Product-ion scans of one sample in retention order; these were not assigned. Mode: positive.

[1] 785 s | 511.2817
142.9382, 100% / 144.9495, 7% / 204.0877, 5% / 207.1336, 4% / 208.1727, 4% / 249.1628, 4% / 264.2550, 4% / 265.2761, 3% / 389.0949, 4% / 463.3907, 3% / 472.1319, 4% / 477.3003, 3% / 488.2997, 4% / 492.4825, 14% / 492.5502, 5% / 493.2955, 4% / 494.4839, 3% / 502.2637, 4% / 508.5461, 6% / 508.5843, 14% / 509.3859, 4% / 509.4677, 5% / 509.5566, 10%

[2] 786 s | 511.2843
142.9386, 100% / 143.0820, 5% / 144.9342, 4% / 160.9460, 9% / 163.9725, 4% / 219.2040, 4% / 236.2429, 6% / 264.2611, 14% / 265.2821, 8% / 278.9510, 4% / 282.2762, 4% / 294.9943, 5% / 323.1103, 5% / 331.1779, 4% / 368.2142, 5% / 369.3673, 5% / 395.7729, 5% / 413.2560, 4% / 470.4356, 5% / 475.9150, 4% / 493.4933, 9% / 503.8140, 3% / 508.3900, 4% / 508.5542, 20% / 509.2486, 4% / 509.3229, 6% / 509.4697, 7% / 511.2805, 13%

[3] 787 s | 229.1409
119.9765, 6% / 124.0825, 7% / 148.0832, 7% / 173.0542, 6% / 184.8899, 8% / 186.9807, 6% / 188.1236, 5% / 189.1398, 5% / 211.1330, 10% / 214.1322, 7% / 229.1404, 100%

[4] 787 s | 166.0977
110.0608, 7% / 120.0856, 10% / 124.0892, 40% / 125.0837, 17% / 126.0639, 10% / 136.9797, 5% / 148.0855, 20% / 149.0754, 8% / 150.0809, 11% / 166.0958, 100%

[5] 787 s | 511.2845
142.9392, 100% / 191.1774, 4% / 256.2575, 4% / 264.2673, 6% / 272.0918, 3% / 281.1386, 4% / 285.3046, 5% / 297.2114, 6% / 300.2980, 6% / 311.8128, 5% / 325.9913, 4% / 332.8019, 3% / 339.2914, 4% / 339.3385, 4% / 349.1928, 4% / 414.2808, 4% / 426.0969, 4% / 469.2933, 4% / 470.3971, 4% / 492.3741, 4% / 492.4788, 11% / 495.4290, 3% / 508.3695, 4% / 508.5500, 3% / 508.5854, 9% / 509.3250, 4% / 509.5434, 5% / 511.2792, 21%

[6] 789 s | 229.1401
118.9668, 5% / 133.0808, 13% / 141.9306, 6% / 145.0755, 9% / 149.9537, 4% / 163.9702, 7% / 168.0695, 7% / 171.0712, 8% / 172.0797, 11% / 181.9764, 6% / 184.8894, 8% / 190.8952, 8% / 226.8248, 5% / 229.1373, 100%

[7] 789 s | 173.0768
119.0611, 8% / 130.0632, 11% / 173.0793, 100%

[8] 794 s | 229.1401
121.9693, 4% / 132.0626, 5% / 145.9532, 7% / 149.0638, 5% / 163.9659, 8% / 168.0598, 4% / 170.0843, 5% / 172.0864, 4% / 181.9745, 4% / 184.8884, 8% / 187.9855, 5% / 204.9818, 4% / 213.1093, 5% / 224.9841, 3% / 229.1400, 100%

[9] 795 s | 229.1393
115.9665, 6% / 119.9726, 6% / 145.9527, 8% / 148.0865, 10% / 149.0752, 6% / 162.0488, 7% / 162.9998, 6% / 163.9644, 12% / 165.9697, 8% / 175.1648, 7% / 184.8849, 6% / 185.0801, 7% / 186.9814, 9% / 187.1000, 6% / 188.9641, 7% / 188.9889, 7% / 190.9032, 5% / 200.1170, 9% / 229.1394, 100%

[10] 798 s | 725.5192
118.0868, 7% / 203.1171, 2% / 279.2346, 3% / 284.2471, 3% / 305.1218, 3% / 307.2540, 3% / 324.2006, 4% / 330.2353, 4% / 400.2964, 3% / 413.6602, 2% / 483.2865, 7% / 484.2953, 9% / 515.3557, 3% / 586.5003, 3% / 619.5331, 3% / 629.4305, 3% / 630.4376, 3% / 646.5828, 3% / 686.4254, 4% / 706.0334, 3% / 713.0261, 3% / 722.4058, 2% / 722.5250, 4% / 722.5869, 5% / 723.3649, 7% / 723.5725, 3% / 723.8939, 3% / 725.5172, 100%

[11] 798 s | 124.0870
123.0922, 19% / 123.9640, 2% / 124.0414, 12% / 124.0864, 100%

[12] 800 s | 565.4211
98.1081, 3% / 109.1001, 5% / 173.0946, 8% / 237.2203, 3% / 243.1358, 4% / 252.2668, 6% / 258.1586, 31% / 259.1601, 5% / 262.2512, 4% / 263.2501, 4% / 264.2672, 38% / 265.2633, 6% / 282.2794, 15% / 283.2765, 5% / 310.3187, 3% / 330.2509, 22% / 331.2505, 4% / 405.3755, 6% / 454.3006, 3% / 523.2634, 4% / 526.4938, 6% / 530.4962, 3% / 544.5057, 23% / 545.5152, 20% / 562.4414, 4% / 562.4799, 7% / 563.4548, 8% / 565.4250, 100%

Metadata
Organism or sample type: Mus musculus
Mass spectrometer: maXis
Preparation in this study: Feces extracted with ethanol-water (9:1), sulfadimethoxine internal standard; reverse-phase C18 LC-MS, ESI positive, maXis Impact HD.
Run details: extract: ethanol-water (9:1); genotype: Iga knockout; health: T1d, NASH driven HCC, no IgA; strain: C57Bl/6; antibiotics: none; method: reverse phase C18, ESI positive, maXis Impact HD; time: 6 months; material: feces; treatment: high-fat diet
Title: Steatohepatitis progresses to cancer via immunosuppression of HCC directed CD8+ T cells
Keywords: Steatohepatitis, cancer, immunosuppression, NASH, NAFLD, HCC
